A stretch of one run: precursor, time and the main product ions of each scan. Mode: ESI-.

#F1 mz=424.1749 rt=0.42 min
strong (>30%): 339.1978
medium (5-30%): 325.1822 340.2000
weak (<5%): 61.9862

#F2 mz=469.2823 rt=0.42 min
strong (>30%): 469.2843
medium (5-30%): 339.1978
weak (<5%): 96.9660 261.1244 325.1822 326.1813 326.1914 340.2000 425.1211 425.2399 451.0551

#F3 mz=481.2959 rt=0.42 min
strong (>30%): 469.2813
medium (5-30%): 96.9591 470.2802

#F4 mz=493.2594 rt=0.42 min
strong (>30%): 485.2803 493.2556
medium (5-30%): 96.9591 469.2813 481.3017 486.2652

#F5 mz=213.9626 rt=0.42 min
strong (>30%): 134.0089
medium (5-30%): 57.9776 150.0001
weak (<5%): 81.9546

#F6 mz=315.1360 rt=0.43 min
strong (>30%): 311.1623
medium (5-30%): 183.0111 283.1122

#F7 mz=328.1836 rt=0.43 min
strong (>30%): 325.1797
medium (5-30%): 183.0092 328.1815

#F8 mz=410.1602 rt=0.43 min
strong (>30%): 325.1797
medium (5-30%): 61.9895 326.1838

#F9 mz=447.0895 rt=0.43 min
strong (>30%): 441.2432 447.0889
medium (5-30%): 156.9945 442.2621

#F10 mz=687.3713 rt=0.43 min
strong (>30%): 325.1898 339.1952 485.2710 687.3611
medium (5-30%): 486.2744
weak (<5%): 311.1672 441.2403

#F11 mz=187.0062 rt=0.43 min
strong (>30%): 107.0519
medium (5-30%): 79.9596

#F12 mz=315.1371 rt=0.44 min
strong (>30%): 311.1672
medium (5-30%): 183.0149 283.1122

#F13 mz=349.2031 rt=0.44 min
strong (>30%): 79.9571 283.1075 311.1623 349.2080
medium (5-30%): 48.9791 80.9604 96.9591 221.1522 265.1451 315.1357 315.1682 317.1795
weak (<5%): 61.9884 126.9077 225.2056 241.2153 269.2034 269.2265

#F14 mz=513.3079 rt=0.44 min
strong (>30%): 513.3030
medium (5-30%): 339.1978
weak (<5%): 79.9596 80.9642 96.9563 146.9661 311.1623 337.2081 340.2104 421.2103 421.2535 511.7156

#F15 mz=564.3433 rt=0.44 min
strong (>30%): 564.3403
weak (<5%): 41.9996

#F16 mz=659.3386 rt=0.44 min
strong (>30%): 564.3403
medium (5-30%): 565.3422

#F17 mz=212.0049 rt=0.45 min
strong (>30%): 79.9571 126.9093 132.0479
medium (5-30%): 48.9761 57.9776 60.9803 61.9851 70.0637 72.0846 80.9680 92.0475 104.0191 104.0521 104.0607 108.0267 116.0736 140.9327 180.0370

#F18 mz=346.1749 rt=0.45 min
strong (>30%): 41.9996 80.9617 93.0383 205.1657
medium (5-30%): 79.9546 84.9958 93.0315 194.9158 197.0678 233.1525 248.9650 266.0749 277.0055

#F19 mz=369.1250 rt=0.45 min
strong (>30%): 311.1722
medium (5-30%): 80.9629 310.1939 312.1794

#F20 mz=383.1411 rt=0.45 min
strong (>30%): 325.1771
medium (5-30%): 96.9605 183.0073 298.1497 311.1598

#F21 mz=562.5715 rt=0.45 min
strong (>30%): 465.2992
medium (5-30%): 96.9605 325.1797 466.2969

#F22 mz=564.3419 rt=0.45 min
strong (>30%): 564.3436
weak (<5%): 41.9996

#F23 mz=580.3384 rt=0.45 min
strong (>30%): 564.3370
medium (5-30%): 565.3422 580.3343

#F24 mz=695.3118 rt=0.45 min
strong (>30%): 564.3436 695.3154
medium (5-30%): 59.0147 580.3276
weak (<5%): 362.1662 565.3522

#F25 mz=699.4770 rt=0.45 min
strong (>30%): 695.3154 699.4677
medium (5-30%): 61.9873 564.3436 696.3236
weak (<5%): 509.2932 580.3276 696.3570 697.2731 697.3140

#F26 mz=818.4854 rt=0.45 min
strong (>30%): 564.3436
medium (5-30%): 565.3488 695.2969 699.4640 700.4789

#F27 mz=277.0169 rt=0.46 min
strong (>30%): 80.9680 93.0356
medium (5-30%): 197.0579 197.0717 240.8270 240.8554 242.1000 243.2426 245.8112

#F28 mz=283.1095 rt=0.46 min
strong (>30%): 283.1122
medium (5-30%): 93.0383 267.0774 268.0957
weak (<5%): 61.9895 96.9591 103.9762 183.0226 197.0639 198.0059

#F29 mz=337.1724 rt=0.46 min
strong (>30%): 337.1771
medium (5-30%): 79.9559 96.9591 190.8373 210.0347 252.0630 267.0820 268.0727 268.0887 282.2216 283.1028 283.1359

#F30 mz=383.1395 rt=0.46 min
strong (>30%): 325.1797
medium (5-30%): 183.0130 283.1099 337.0533 337.2055

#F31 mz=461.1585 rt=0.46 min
strong (>30%): 325.1797
medium (5-30%): 326.1787 337.2029 367.1651 383.2224 383.2361

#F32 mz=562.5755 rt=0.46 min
strong (>30%): 508.2632 508.2853 557.3390
medium (5-30%): 126.9030 265.1497 473.2651 483.1530 558.3279

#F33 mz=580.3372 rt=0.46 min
strong (>30%): 580.3377
medium (5-30%): 346.1792
weak (<5%): 42.0015 112.9865 128.0055 146.9627 220.1441 221.1480 347.1708 359.1881 362.1742 482.3257 523.2418 523.2610 524.2772 557.3356 563.3060 563.3193

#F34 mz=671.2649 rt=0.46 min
strong (>30%): 580.3309 671.2692
medium (5-30%): 580.3682 581.3333
weak (<5%): 220.1441 221.1480 346.1662 362.1582 563.2526 563.3427 581.2723 581.3062 669.1484

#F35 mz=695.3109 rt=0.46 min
strong (>30%): 695.3154
medium (5-30%): 59.0147 671.2583
weak (<5%): 580.3073 580.3377 671.3384 693.0904 693.1422

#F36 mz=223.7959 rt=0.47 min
strong (>30%): 123.9008 125.9014
medium (5-30%): 134.8642

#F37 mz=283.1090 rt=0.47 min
strong (>30%): 61.9906 103.9776 123.9008 125.8998 267.0843 268.0842
medium (5-30%): 112.9805 184.0219

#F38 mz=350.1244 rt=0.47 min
strong (>30%): 265.1451
medium (5-30%): 61.9862 68.9940 79.9609 96.9605 112.9850 134.0089 146.9610 194.9177 213.9607 248.9738 283.0933 323.1254 323.1709 323.1861

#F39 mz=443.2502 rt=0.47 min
strong (>30%): 359.1561 427.2096
medium (5-30%): 83.0484 96.9591 112.9835 265.1451 293.1701 325.1797 331.8804 339.2082 360.1341 360.1554 428.1977

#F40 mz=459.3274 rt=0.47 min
strong (>30%): 459.3232
weak (<5%): 92.9286 96.9563 307.1426 323.1532 359.1535 365.1512 427.1719 427.2184 443.2556

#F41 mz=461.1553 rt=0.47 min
strong (>30%): 325.1797 459.3202
medium (5-30%): 367.1732 418.3486

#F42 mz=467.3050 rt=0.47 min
strong (>30%): 467.2987
medium (5-30%): 96.9619 325.1873 459.3142
weak (<5%): 112.9835 204.9685 249.9192 325.2075 367.1436 367.1624 460.3115 461.0896 461.1017 461.3099 461.3340 461.3582

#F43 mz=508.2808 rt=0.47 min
strong (>30%): 508.2790
medium (5-30%): 41.9987 467.2896
weak (<5%): 61.9906 84.9971 112.9865 119.9476 146.9661 154.9641 247.1061 248.9605 290.1202 297.1533 298.1521 325.1847 459.3172 468.2804 468.3108

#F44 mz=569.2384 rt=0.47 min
strong (>30%): 508.2727 569.2310
medium (5-30%): 449.2872
weak (<5%): 96.9605 297.1485 311.1697 339.1409 467.2927 467.3139 506.6773 508.3234 509.2584 509.2837 567.4288

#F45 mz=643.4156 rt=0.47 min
strong (>30%): 569.2310
medium (5-30%): 310.1741 311.1623 311.1772 385.1365 449.2664 449.2902 459.3112 467.2805 508.2632 508.2822 569.2914 570.2338 570.2473

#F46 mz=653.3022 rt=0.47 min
strong (>30%): 569.2579 643.3943
medium (5-30%): 146.9661 311.1623 467.3079 508.2537 569.2310 643.2767 643.3586 643.4335 644.3997 651.2521

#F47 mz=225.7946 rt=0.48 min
strong (>30%): 125.8998
medium (5-30%): 123.9008 127.8974
weak (<5%): 68.9975 131.0390

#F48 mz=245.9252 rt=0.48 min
strong (>30%): 98.9072 148.0275
medium (5-30%): 75.9442 76.9528 79.9584 169.9816
weak (<5%): 68.9963 116.8986 126.1238 129.8691 130.8702 132.8629

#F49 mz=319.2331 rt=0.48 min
strong (>30%): 79.9571 319.2348
medium (5-30%): 80.9617 98.9058 148.0310

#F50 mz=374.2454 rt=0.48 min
strong (>30%): 59.0136 164.0204 232.1109 319.2298 359.1481
medium (5-30%): 63.9440 63.9508 79.9596 148.0173 152.0117 218.7578 238.0852 291.0879 291.1718

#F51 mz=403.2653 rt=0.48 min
strong (>30%): 290.8962 374.2532
medium (5-30%): 68.9940 112.9880 196.9120 246.9095 309.8846 309.9044

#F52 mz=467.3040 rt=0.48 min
strong (>30%): 403.2523
medium (5-30%): 96.9577 290.8914 374.2124 374.2342 404.2546
weak (<5%): 112.9880 119.9445 132.8710 196.9140 204.9665 265.1543 268.1164 297.1557

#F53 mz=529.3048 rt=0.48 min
strong (>30%): 529.3051
medium (5-30%): 311.1623 311.1796 403.2523 403.2777 467.2987
weak (<5%): 61.9884 96.9605 188.9880 196.0080 325.1923 339.1978 374.2423 468.2074 468.2773 468.3017 468.3199

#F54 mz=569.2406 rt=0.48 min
strong (>30%): 569.2344
medium (5-30%): 403.2579 449.2992 529.3018
weak (<5%): 96.9591 196.0080 265.1474 309.1628 310.1642 311.1573 467.3048 467.3231 509.2711 529.2533 530.2915 530.3239

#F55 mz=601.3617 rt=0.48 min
strong (>30%): 601.3594
medium (5-30%): 529.2889 529.3083 569.2076 569.2377
weak (<5%): 61.9917 390.2244 449.2604 449.3051 495.2611 507.2816 530.3012 565.3354 570.2205 583.4086 599.4657

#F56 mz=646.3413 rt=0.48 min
strong (>30%): 564.3370
medium (5-30%): 210.0144 346.1740 368.1539 428.1715 562.5592 565.3388 565.3622 569.2411 586.3480 601.3215 601.3456

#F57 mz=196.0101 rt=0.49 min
strong (>30%): 79.9609

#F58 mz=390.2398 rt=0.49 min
strong (>30%): 374.2423

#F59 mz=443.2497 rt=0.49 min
strong (>30%): 374.2451
medium (5-30%): 326.1838 359.1508 375.2406 427.2155 428.2035
weak (<5%): 154.9711 325.1822

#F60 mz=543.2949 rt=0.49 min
strong (>30%): 59.0147

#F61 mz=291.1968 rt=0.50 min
strong (>30%): 79.9596 291.1958
medium (5-30%): 80.9680 196.9120 225.1466

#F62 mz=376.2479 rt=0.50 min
strong (>30%): 376.2484
medium (5-30%): 79.9571 96.9619 291.2054
weak (<5%): 61.9873 80.9655 112.9850 116.9260 164.0150 173.8542

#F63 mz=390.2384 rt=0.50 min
strong (>30%): 59.0158 376.2430 390.2383
medium (5-30%): 60.0141 79.9584 175.0104 283.2565 305.2150 372.2227
weak (<5%): 291.1934 372.2416 376.2075

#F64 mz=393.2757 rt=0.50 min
strong (>30%): 390.2355
medium (5-30%): 59.0115 79.9559 96.9646 112.9880 248.1010 257.1547 275.0539 283.2612 291.1958 299.8967 308.2173 309.1751 311.1623 311.1772 372.2281 376.2430 391.2298

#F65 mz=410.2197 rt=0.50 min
strong (>30%): 96.9632 256.2384 325.1771 353.0390 374.2342 390.2410
medium (5-30%): 61.9906 79.9546 80.9667 183.0130 246.9956 294.8060 305.2076 311.1672 311.3160 312.1595 353.0628 353.1922

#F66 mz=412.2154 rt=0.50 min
strong (>30%): 61.9895 79.9521 96.9591 119.9414 255.2250 256.2384 311.1623 312.1769 317.0944 325.1822 325.1999 327.1286 327.1819 339.1926 353.0469 353.1922 354.0615 374.2451

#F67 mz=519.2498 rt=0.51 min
strong (>30%): 374.2423
medium (5-30%): 375.2433

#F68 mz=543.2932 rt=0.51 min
strong (>30%): 59.0136

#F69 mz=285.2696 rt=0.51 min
strong (>30%): 285.2726
medium (5-30%): 61.9917 205.1617
weak (<5%): 112.9865

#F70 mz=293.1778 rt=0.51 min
strong (>30%): 96.9605 285.2678 293.1797
medium (5-30%): 61.9895 79.9521 81.9534

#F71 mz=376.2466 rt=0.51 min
strong (>30%): 376.2511
medium (5-30%): 79.9622 96.9563 273.0882 353.0469 353.1948
weak (<5%): 45.0009 59.0136 61.9862 65.9392 80.9604 121.0226 164.0222 291.1910 291.2102 353.0681 353.3031 353.3401

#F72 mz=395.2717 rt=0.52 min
strong (>30%): 59.0147 96.9605 135.0666 206.9205 277.1786 311.1648 311.2937
medium (5-30%): 61.9840 79.9596 95.9517 125.0923 177.0704 196.0060 259.1731 277.1927 278.1808 305.2052 311.2119

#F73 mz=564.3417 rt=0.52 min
strong (>30%): 564.3370
weak (<5%): 41.9987

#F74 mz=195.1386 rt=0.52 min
strong (>30%): 68.9962 79.9557 111.0811 112.9893 138.0747 179.1047
medium (5-30%): 59.0092 59.0211 96.9548 101.0016 109.0615 151.1067 164.0904 167.1409

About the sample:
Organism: Homo sapiens
MS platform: ABI Sciex 6600 TripleTOF
Material: Cultured cells
Genotype: wild type
Strain: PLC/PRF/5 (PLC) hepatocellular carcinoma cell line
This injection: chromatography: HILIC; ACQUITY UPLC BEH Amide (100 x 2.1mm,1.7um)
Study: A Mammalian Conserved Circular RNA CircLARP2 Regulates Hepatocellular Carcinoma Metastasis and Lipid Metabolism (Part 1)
